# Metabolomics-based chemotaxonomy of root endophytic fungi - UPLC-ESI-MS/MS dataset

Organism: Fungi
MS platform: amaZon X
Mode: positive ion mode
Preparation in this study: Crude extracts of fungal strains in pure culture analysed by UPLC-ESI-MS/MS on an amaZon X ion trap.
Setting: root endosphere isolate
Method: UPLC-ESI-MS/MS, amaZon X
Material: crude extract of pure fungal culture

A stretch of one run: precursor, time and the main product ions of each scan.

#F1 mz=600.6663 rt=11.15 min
{584.294|18% 583.337|100% 582.330|2% 539.385|5% 496.248|2% 416.243|3% 415.239|12% 301.184|6% 265.142|3% 257.254|5% 256.953|3% 221.068|6% 177.064|3%}

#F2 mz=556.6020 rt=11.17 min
{541.297|3% 540.315|28% 539.357|100% 451.310|3% 371.207|14% 301.190|5% 257.167|7% 177.108|4%}

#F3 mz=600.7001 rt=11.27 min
{585.295|4% 584.314|13% 584.067|7% 583.329|100% 582.355|8% 567.155|3% 561.193|8% 557.103|4% 540.218|3% 539.451|3% 495.327|3% 416.220|8% 415.186|30% 407.348|2% 371.134|4% 353.163|3% 309.209|6% 302.182|3% 301.085|5% 283.286|4% 265.206|3% 257.078|6%}

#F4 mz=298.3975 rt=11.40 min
{293.834|11% 292.711|20% 280.186|22% 279.179|100% 278.135|46% 275.053|20% 273.796|11% 271.022|20% 263.122|11% 262.897|13% 260.965|11% 254.901|11% 252.046|15% 251.091|33% 241.084|19% 237.023|32% 214.022|16% 212.991|12% 206.147|17% 200.241|17% 186.002|27% 144.115|14%}

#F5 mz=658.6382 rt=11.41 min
{642.403|7% 642.197|16% 641.372|100% 640.430|13% 639.347|5% 638.330|5% 597.365|10% 553.280|3% 460.286|8% 459.240|75% 440.758|2% 421.332|2% 415.247|6% 397.240|3% 371.221|9% 353.119|3% 315.292|5% 311.146|2% 271.184|2% 265.125|9% 223.106|2% 221.047|7%}

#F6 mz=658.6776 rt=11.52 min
{642.393|9% 641.383|39% 640.292|35% 639.399|9% 638.446|4% 597.225|3% 461.271|3% 460.176|12% 459.209|100% 458.701|4% 415.242|3% 371.206|5% 353.180|3% 327.148|3% 316.207|2% 315.271|3% 309.180|4% 265.118|6% 221.106|7%}

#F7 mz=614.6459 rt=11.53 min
{598.262|7% 597.335|48% 596.382|3% 553.338|3% 416.191|19% 415.217|100% 371.275|6% 327.203|3% 315.200|3% 309.150|4% 283.140|6% 265.117|4% 221.159|5% 177.079|6%}

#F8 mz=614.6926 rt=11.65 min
{598.295|14% 597.352|100% 596.623|7% 509.269|3% 417.264|3% 416.229|14% 415.241|74% 397.141|3% 371.168|6% 353.133|4% 327.136|6% 315.052|4% 310.222|2% 309.108|3% 265.104|6% 221.075|6% 177.136|3%}

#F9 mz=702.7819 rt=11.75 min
{686.367|21% 685.377|100% 684.946|16% 684.576|5% 683.444|8% 682.623|3% 641.415|3% 640.978|3% 597.283|11% 504.210|8% 503.262|31% 441.204|5% 415.208|4% 397.220|6% 353.208|6% 315.184|11% 314.711|4% 310.082|3% 309.139|8% 271.013|10% 265.115|6% 221.159|4%}

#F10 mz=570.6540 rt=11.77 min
{555.364|3% 554.352|26% 553.363|100% 509.362|2% 465.381|3% 372.206|4% 371.212|23% 353.197|3% 315.155|4% 271.216|5% 221.126|4% 177.095|3%}

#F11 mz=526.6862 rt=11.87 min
{511.331|3% 510.324|20% 509.294|100% 328.107|3% 327.177|14% 315.224|4% 177.124|3%}

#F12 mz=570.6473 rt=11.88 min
{555.357|3% 554.315|28% 553.326|100% 552.429|5% 507.366|2% 465.383|4% 372.189|9% 371.158|27% 358.336|2% 327.177|5% 316.178|2% 314.927|4% 309.075|3% 283.096|4% 271.249|5% 265.110|4% 177.096|3%}

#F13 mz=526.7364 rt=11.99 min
{511.362|5% 510.313|29% 509.341|100% 508.325|3% 483.730|5% 482.305|2% 416.394|3% 394.385|2% 393.306|5% 392.290|3% 385.170|4% 328.206|8% 327.165|41% 315.260|4% 309.106|3% 271.158|5% 221.041|4% 177.167|3%}

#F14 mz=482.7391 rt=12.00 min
{474.239|2% 473.751|5% 467.339|3% 466.301|31% 465.342|100% 464.401|4% 284.196|2% 283.146|19%}

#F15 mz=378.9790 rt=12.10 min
{361.352|15% 332.204|13% 309.219|29% 295.171|34% 294.172|21% 293.203|40% 279.195|22% 253.149|66% 251.155|32% 237.169|15% 211.123|18% 199.069|23% 197.000|31% 195.108|89% 185.129|26% 177.127|16% 172.061|15% 171.086|100% 160.128|14% 159.141|88% 158.167|13% 157.117|66%}

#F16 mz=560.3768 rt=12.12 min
{543.306|43% 542.262|100% 541.324|10% 541.063|17% 540.383|15% 516.281|15% 515.469|14% 514.035|14% 476.805|11% 428.250|17% 427.279|88% 410.203|12% 409.242|18% 401.264|18% 393.311|27% 391.216|37% 383.308|14% 381.325|20% 363.232|10% 348.388|12% 267.149|11% 241.185|12%}

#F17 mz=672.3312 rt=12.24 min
{656.259|9% 655.408|38% 654.295|100% 653.883|9% 653.305|11% 652.993|3% 652.484|7% 634.287|3% 627.470|3% 627.078|7% 625.091|5% 607.200|3% 550.263|3% 467.114|4% 463.426|3% 463.219|9% 460.208|6% 459.233|55% 441.282|3% 351.743|4% 327.211|4% 221.172|3%}

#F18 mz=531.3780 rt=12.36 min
{515.266|18% 513.240|18% 512.652|20% 495.381|28% 492.462|12% 485.078|14% 472.793|15% 421.034|20% 412.143|34% 411.146|100% 397.134|82% 396.834|21% 395.104|31% 381.244|13% 307.040|65% 277.188|12% 261.034|14% 243.046|26% 237.186|20% 236.158|13% 235.114|72% 220.073|30%}

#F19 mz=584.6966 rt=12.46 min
{568.331|22% 567.353|100% 566.742|3% 566.171|2% 523.312|3% 479.335|5% 372.146|4% 371.212|14% 370.777|2% 329.310|3% 329.117|9% 327.021|2% 309.129|3% 287.086|2% 286.108|3% 285.202|8% 284.860|3% 265.111|3% 221.022|3% 177.076|4%}

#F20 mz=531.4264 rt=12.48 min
{515.327|37% 514.285|34% 513.277|31% 512.520|48% 512.167|47% 511.691|21% 495.361|100% 491.233|25% 490.022|32% 489.093|21% 487.232|24% 486.137|19% 485.250|22% 485.053|37% 467.020|30% 441.099|32% 412.257|33% 411.330|77% 403.185|24% 306.926|26% 279.239|22% 235.111|31%}

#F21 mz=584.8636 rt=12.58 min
{568.388|26% 567.369|100% 566.333|13% 565.890|5% 565.425|8% 553.098|4% 547.234|7% 541.815|7% 510.318|4% 385.165|4% 377.022|4% 372.282|9% 371.207|63% 353.150|4% 320.658|6% 311.344|5% 284.985|5% 283.308|21% 265.128|6% 221.112|4% 199.169|4% 177.056|8%}

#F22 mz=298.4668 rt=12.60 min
{294.246|32% 293.209|25% 282.928|28% 279.108|72% 278.266|55% 271.147|100% 270.259|45% 268.928|42% 262.807|42% 261.273|42% 254.276|78% 237.281|38% 212.178|24% 208.240|19% 201.115|21% 198.115|24% 187.022|22% 184.897|36% 172.085|48%}

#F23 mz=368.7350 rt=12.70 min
{366.744|18% 352.183|27% 350.772|38% 349.392|19% 349.019|17% 348.755|53% 348.300|44% 346.743|20% 345.401|18% 345.229|36% 342.961|25% 340.834|49% 331.147|41% 327.058|27% 325.229|23% 324.345|100% 311.085|25% 307.143|29% 283.272|15% 251.209|15% 191.022|31% 113.022|14%}

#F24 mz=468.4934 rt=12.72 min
{452.250|14% 451.308|45% 450.281|46% 449.330|100% 448.409|4% 432.717|5% 422.300|4% 421.279|14% 377.241|4% 376.670|12% 368.401|4% 341.296|3% 340.110|4% 297.124|5% 283.148|17% 243.162|4% 239.129|4% 220.880|5% 188.977|4% 149.176|7% 147.147|4% 145.099|5%}

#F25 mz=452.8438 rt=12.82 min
{436.291|3% 435.270|5% 313.385|24% 312.354|100% 311.379|3% 184.167|3% 172.195|5%}

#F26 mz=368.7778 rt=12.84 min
{356.796|10% 352.235|7% 350.173|24% 349.417|9% 349.262|7% 348.990|8% 347.298|13% 344.979|7% 343.791|12% 327.068|11% 325.302|11% 324.349|100% 322.308|27% 322.104|10% 298.772|9% 296.197|16% 269.178|9% 256.803|8% 255.256|7% 245.116|16% 213.053|10% 200.959|11%}

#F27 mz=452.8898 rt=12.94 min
{449.813|10% 436.270|7% 436.046|18% 435.376|60% 434.231|14% 433.943|9% 433.406|27% 433.027|17% 432.237|21% 431.685|16% 431.204|13% 413.238|98% 411.189|100% 410.233|22% 325.145|62% 313.369|47% 310.372|17% 309.151|88% 295.148|24% 283.137|7% 239.128|25% 225.083|7%}

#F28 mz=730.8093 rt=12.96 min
{714.420|22% 713.465|100% 712.699|2% 693.465|3% 669.402|6% 626.395|2% 625.347|4% 582.416|2% 581.149|2% 504.239|3% 503.205|21% 459.322|3% 449.389|2% 397.223|3% 353.170|3% 343.271|8% 309.189|5% 299.239|2% 298.896|3% 265.141|4% 221.069|3%}

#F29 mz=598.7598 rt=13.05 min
{582.337|23% 581.367|100% 537.358|2% 493.402|2% 372.230|4% 371.174|22% 353.213|2% 343.184|4% 309.135|3% 299.158|6% 265.136|4% 177.124|3%}

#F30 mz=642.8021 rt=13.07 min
{627.361|8% 626.293|13% 625.336|100% 624.363|2% 581.393|7% 538.398|2% 537.503|8% 481.231|3% 416.156|3% 415.222|22% 414.493|2% 375.197|3% 353.222|4% 343.197|2% 342.840|4% 342.197|3% 309.115|5% 299.069|7% 283.188|2% 265.088|2% 210.879|2% 177.085|3%}

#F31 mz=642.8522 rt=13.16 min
{627.203|4% 626.378|25% 625.347|100% 624.785|4% 624.292|10% 623.419|5% 622.930|5% 598.893|4% 598.066|8% 563.559|8% 520.385|3% 459.180|4% 415.243|21% 386.386|5% 377.411|5% 371.222|7% 343.115|6% 337.161|4% 311.303|11% 309.144|3% 299.124|5% 298.840|3%}

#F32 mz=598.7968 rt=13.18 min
{583.309|7% 582.355|16% 581.382|100% 580.396|5% 579.365|4% 552.296|2% 537.345|2% 493.234|3% 479.389|3% 415.261|6% 409.361|3% 372.195|2% 371.180|19% 343.087|3% 327.135|4% 300.231|4% 299.024|4% 283.049|5% 265.100|4%}

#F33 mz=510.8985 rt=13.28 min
{495.347|10% 494.322|31% 493.358|100% 492.452|5% 465.255|2% 429.261|3% 327.181|9% 311.242|4% 299.209|3% 284.163|3% 283.230|26% 256.212|16% 177.098|3%}

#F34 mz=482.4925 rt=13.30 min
{466.376|14% 465.319|57% 464.930|4% 464.359|13% 463.377|5% 460.178|3% 458.930|2% 443.116|2% 435.927|3% 435.341|2% 435.076|2% 421.346|4% 410.836|3% 286.190|2% 285.181|3% 284.283|17% 283.204|100% 244.241|11% 240.072|3% 228.136|2% 226.276|79% 155.111|2%}

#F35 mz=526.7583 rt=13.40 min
{517.741|4% 510.375|3% 509.289|6% 327.158|5% 288.226|4% 285.213|2% 284.236|19% 283.265|98% 271.282|17% 270.291|100% 255.222|2%}

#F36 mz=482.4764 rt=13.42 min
{467.359|3% 466.340|30% 465.303|100% 464.376|8% 464.182|7% 463.302|20% 437.306|9% 436.251|8% 435.429|10% 434.651|3% 421.243|3% 355.213|6% 311.232|3% 297.238|4% 284.163|12% 283.183|52% 282.804|3% 282.156|3% 272.301|3% 244.188|3% 227.178|6% 226.224|22%}

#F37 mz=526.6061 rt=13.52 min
{517.842|15% 510.404|13% 510.187|14% 509.270|100% 508.392|11% 508.163|11% 507.450|5% 507.179|7% 492.195|5% 485.242|6% 480.161|6% 479.255|12% 465.295|5% 453.742|5% 340.147|8% 328.168|13% 327.194|59% 284.277|23% 283.248|93% 271.337|16% 270.258|79% 256.278|6%}

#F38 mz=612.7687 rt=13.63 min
{597.380|3% 596.371|22% 595.375|100% 594.725|3% 551.413|4% 507.214|2% 415.199|3% 372.215|3% 371.204|13% 357.380|4% 357.063|4% 314.162|3% 313.319|5% 312.993|4% 265.025|2% 177.117|3%}

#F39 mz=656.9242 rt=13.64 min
{641.382|5% 641.174|3% 640.374|15% 639.396|100% 638.710|4% 638.459|6% 611.246|4% 579.151|3% 552.350|3% 551.397|5% 539.220|2% 528.991|2% 495.482|3% 459.155|6% 416.293|2% 416.017|2% 415.209|8% 400.266|2% 383.192|3% 357.272|11% 313.038|8% 221.060|2%}

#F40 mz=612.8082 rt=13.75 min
{597.381|10% 596.473|15% 596.279|15% 595.347|100% 594.556|7% 594.262|7% 567.354|8% 415.254|19% 371.192|12% 358.345|6% 357.037|13% 356.016|12% 355.071|12% 313.101|8% 308.350|5% 307.322|23% 284.318|18% 283.273|81% 265.085|7% 256.243|8% 255.233|70% 177.052|6%}

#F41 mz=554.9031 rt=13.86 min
{538.429|4% 537.338|4% 536.178|2% 475.709|2% 468.678|2% 371.161|8% 327.216|3% 316.303|2% 312.318|13% 311.294|49% 299.284|25% 298.268|89% 284.218|13% 283.876|3% 283.268|100% 271.275|9% 270.316|40%}

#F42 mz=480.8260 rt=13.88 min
{465.309|64% 464.331|33% 463.397|100% 462.400|4% 461.385|2% 436.213|3% 435.271|3% 407.334|3% 399.261|4% 380.282|2% 283.145|49% 240.061|2% 177.020|3%}

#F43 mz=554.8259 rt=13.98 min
{539.347|31% 538.409|33% 537.882|7% 537.345|100% 536.842|14% 536.333|32% 536.000|7% 535.313|18% 518.416|6% 510.295|7% 477.399|11% 429.264|8% 371.225|48% 327.227|36% 312.321|19% 311.261|77% 301.091|6% 298.312|94% 284.319|25% 283.277|85% 271.240|13% 270.314|52%}

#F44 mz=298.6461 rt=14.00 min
{281.931|34% 281.041|31% 279.162|100% 268.288|23% 261.939|19% 261.178|29% 252.819|89% 251.040|31% 250.258|16% 247.084|15% 246.303|14% 236.147|29% 207.115|16% 203.116|16% 190.835|35% 155.178|27% 153.022|18% 143.053|27% 134.169|37% 129.053|23% 111.053|16% 100.116|20%}

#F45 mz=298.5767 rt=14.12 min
{281.084|14% 280.862|55% 280.301|60% 279.166|23% 278.897|11% 268.928|10% 254.087|19% 253.018|15% 252.084|24% 239.240|9% 213.084|8% 206.802|8% 192.959|25% 187.146|21% 175.022|40% 174.145|14% 153.929|24% 152.021|23% 147.051|26% 138.928|100% 129.084|31% 112.022|21%}

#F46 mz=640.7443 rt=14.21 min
{630.312|5% 629.829|11% 627.567|4% 625.311|5% 623.422|4% 601.400|4% 563.258|7% 545.375|5% 503.938|5% 499.304|4% 488.290|5% 487.210|5% 485.421|4% 474.680|4% 358.285|5% 311.323|8% 285.182|4% 284.271|26% 283.256|100% 270.288|5% 233.141|9% 204.869|4%}

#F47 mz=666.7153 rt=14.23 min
{650.630|13% 649.244|17% 647.405|21% 629.363|23% 622.415|13% 609.319|63% 608.249|13% 574.420|14% 566.812|9% 555.427|12% 553.298|44% 552.182|10% 531.245|10% 505.328|10% 475.113|11% 409.174|9% 407.061|9% 381.237|9% 310.310|29% 309.295|100% 284.169|20% 283.249|92%}

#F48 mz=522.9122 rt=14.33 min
{512.772|3% 476.178|2% 380.151|2% 311.274|3% 300.361|4% 299.810|2% 298.332|100% 297.271|3% 296.329|3% 270.294|83% 268.274|8% 251.053|2%}

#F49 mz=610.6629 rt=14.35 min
{415.066|2% 371.014|3% 357.027|9% 356.030|29% 355.032|100% 285.970|3% 284.983|9% 270.922|3% 269.940|4% 268.961|14%}

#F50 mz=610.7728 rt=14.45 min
{371.099|4% 357.008|14% 356.020|43% 355.029|100% 285.962|3% 284.982|6% 283.294|2% 269.917|3% 268.930|10%}

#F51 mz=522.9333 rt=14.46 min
{507.362|34% 506.302|3% 506.132|5% 505.328|24% 504.402|4% 504.161|16% 481.205|3% 480.360|3% 471.345|3% 464.460|3% 463.151|4% 461.400|4% 461.152|3% 313.273|3% 298.333|100% 296.278|3% 291.210|3% 271.289|14% 270.327|88% 268.238|3% 221.001|3% 211.222|5%}

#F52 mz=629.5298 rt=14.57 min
{619.832|32% 614.336|29% 612.439|35% 611.320|36% 610.620|49% 610.300|38% 577.546|36% 574.390|26% 549.710|25% 541.282|25% 497.367|41% 465.252|28% 455.321|24% 415.238|100% 355.062|20% 348.892|24% 346.419|27% 309.128|29% 281.284|21% 265.078|21% 233.029|84% 174.861|20%}

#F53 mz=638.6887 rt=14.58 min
{629.328|9% 627.749|15% 621.274|15% 620.443|18% 619.307|8% 609.292|8% 605.281|7% 599.355|8% 593.346|10% 576.229|8% 557.282|8% 504.517|7% 450.964|7% 429.236|18% 384.436|8% 351.022|8% 335.129|8% 327.328|10% 312.270|26% 311.336|84% 283.269|100% 272.244|8%}

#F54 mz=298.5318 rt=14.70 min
{281.179|32% 280.209|40% 279.323|100% 263.146|12% 256.241|58% 254.189|67% 252.771|37% 245.209|48% 242.178|27% 237.115|24% 230.990|77% 187.052|18% 186.179|27% 180.209|69% 177.084|20% 174.959|37% 173.084|30% 153.084|29% 150.116|19% 147.116|22% 141.021|29% 139.177|24%}

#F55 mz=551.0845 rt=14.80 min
{535.342|99% 534.793|8% 534.420|2% 533.321|3% 341.339|6% 300.294|5% 299.361|12% 298.331|100% 297.327|2% 296.351|4% 295.253|2% 283.139|8%}

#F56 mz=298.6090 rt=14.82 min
{282.266|14% 281.072|59% 280.208|14% 279.182|18% 268.261|29% 253.243|88% 252.802|100% 251.741|19% 251.126|40% 241.209|18% 240.179|35% 239.147|65% 221.076|27% 211.116|25% 203.022|28% 190.834|18% 173.935|24% 173.149|21% 151.147|18% 141.958|13% 133.146|34% 111.990|17%}

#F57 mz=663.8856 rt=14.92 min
{647.015|7% 623.443|7% 615.331|6% 608.333|32% 607.339|100% 552.468|6% 552.257|29% 551.295|70% 503.253|11% 497.354|7% 496.185|17% 495.255|25% 490.339|6% 465.238|7% 406.235|7% 405.214|6% 365.116|5% 349.129|8% 345.016|5% 329.195|6% 311.211|9% 233.130|7%}

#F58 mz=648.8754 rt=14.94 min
{637.399|38% 632.382|46% 624.023|40% 617.320|32% 616.318|36% 614.269|41% 602.352|41% 584.308|61% 541.219|40% 481.195|46% 475.309|32% 473.554|53% 461.245|32% 424.291|41% 391.251|40% 389.119|50% 349.249|45% 283.276|73% 233.117|100%}

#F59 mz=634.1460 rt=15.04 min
{622.173|17% 621.475|25% 617.395|12% 617.198|20% 616.298|11% 614.663|14% 593.325|19% 575.447|13% 573.286|21% 535.310|11% 523.247|10% 495.298|14% 490.360|12% 473.804|11% 462.319|11% 407.773|11% 375.162|15% 309.172|21% 297.243|16% 291.142|11% 284.184|29% 283.234|100%}

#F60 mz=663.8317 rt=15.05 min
{647.389|3% 644.337|3% 636.408|7% 608.859|3% 608.311|37% 607.308|91% 595.135|6% 553.259|5% 552.814|3% 552.273|41% 551.280|100% 543.445|6% 497.291|8% 496.329|19% 495.216|20% 490.171|4% 489.363|4% 463.207|4% 331.200|6% 283.298|29% 269.203|6% 241.295|3%}

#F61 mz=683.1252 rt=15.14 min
{674.433|37% 664.745|33% 664.248|38% 645.260|36% 619.366|29% 607.812|28% 503.898|36% 490.303|32% 466.346|31% 465.000|42% 456.735|30% 428.986|34% 427.332|32% 424.486|42% 389.178|30% 386.206|33% 383.183|36% 367.231|35% 349.025|38% 305.677|29% 233.060|100% 230.991|34%}

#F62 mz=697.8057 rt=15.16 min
{687.307|5% 679.259|5% 663.454|4% 662.469|9% 654.265|5% 653.351|37% 652.917|7% 635.400|5% 533.207|5% 520.376|6% 520.178|4% 519.333|68% 517.382|5% 509.522|4% 502.324|22% 501.338|100% 500.668|5% 386.265|8% 385.303|65% 367.194|9% 239.197|12% 233.122|4%}

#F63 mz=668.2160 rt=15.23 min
{656.820|51% 650.770|43% 637.448|27% 633.313|34% 632.300|27% 610.369|28% 609.394|53% 557.868|27% 556.311|34% 553.293|59% 541.365|29% 483.228|26% 482.344|43% 464.842|26% 464.253|29% 441.267|50% 425.258|31% 421.252|28% 366.333|34% 349.144|51% 290.952|37% 233.130|100%}
